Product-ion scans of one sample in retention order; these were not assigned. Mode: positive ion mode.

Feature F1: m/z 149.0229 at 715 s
strong (>30%): 117.0345 121.1088
medium (5-30%): 119.1065
weak (<5%): 85.0531 118.0473 103.0875

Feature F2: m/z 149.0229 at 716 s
strong (>30%): 116.9748 121.1177
medium (5-30%): 119.0545 131.1087 107.1267
weak (<5%): 122.0946 144.9163 134.9078 132.0787 85.0114 133.1120 106.0526

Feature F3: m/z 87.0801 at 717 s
strong (>30%): 55.0231
medium (5-30%): 69.0892 57.0657
weak (<5%): 59.0531

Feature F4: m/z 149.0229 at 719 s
strong (>30%): 116.9636 121.1216 119.0622
medium (5-30%): 107.1370 93.0944 81.1114 131.1342 122.1323
weak (<5%): 85.0630 105.0815 145.0002 103.1328

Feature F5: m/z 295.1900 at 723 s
strong (>30%): 232.9192 183.0468
medium (5-30%): 277.3185 250.9501 263.2855 265.0852 233.9034
weak (<5%): 267.2535 218.9791 279.3192 249.2962

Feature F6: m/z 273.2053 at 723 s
strong (>30%): 161.0773 143.0589
medium (5-30%): 241.1619 129.1393
weak (<5%): 111.1399 255.2413 215.2563 229.1513 230.1453

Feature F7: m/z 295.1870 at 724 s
strong (>30%): 232.9125 183.0606
medium (5-30%): 277.2891 250.8462
weak (<5%): 233.9940 265.0753 218.8969 264.2306

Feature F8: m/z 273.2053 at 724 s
strong (>30%): 161.0870 143.0874
medium (5-30%): 241.2090 129.0588
weak (<5%): 111.0738 255.2565

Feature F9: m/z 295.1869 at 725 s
strong (>30%): 232.9215 183.0845
medium (5-30%): 277.3171 251.1273 263.2702 234.0147 264.2122
weak (<5%): 218.7815 265.1421 253.2430 267.2997

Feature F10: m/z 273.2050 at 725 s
strong (>30%): 161.0660 143.0370
medium (5-30%): 241.1652 129.0674
weak (<5%): 111.1163 255.3016

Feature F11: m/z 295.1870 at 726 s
strong (>30%): 232.9475
medium (5-30%): 183.0513 277.3178
weak (<5%): 233.9947 251.1119 265.1548 218.9767

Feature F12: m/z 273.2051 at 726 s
strong (>30%): 161.0342 143.0590
medium (5-30%): 241.1517 129.0867
weak (<5%): 111.0656 255.3138 229.1676

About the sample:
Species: Homo sapiens
Acquired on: LTQ Orbitrap Velos (Thermo Scientific)
Study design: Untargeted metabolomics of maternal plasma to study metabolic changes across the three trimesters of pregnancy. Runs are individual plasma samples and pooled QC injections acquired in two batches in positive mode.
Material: maternal plasma
Title: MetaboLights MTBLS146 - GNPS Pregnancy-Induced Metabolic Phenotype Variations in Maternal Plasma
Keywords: Homo sapiens
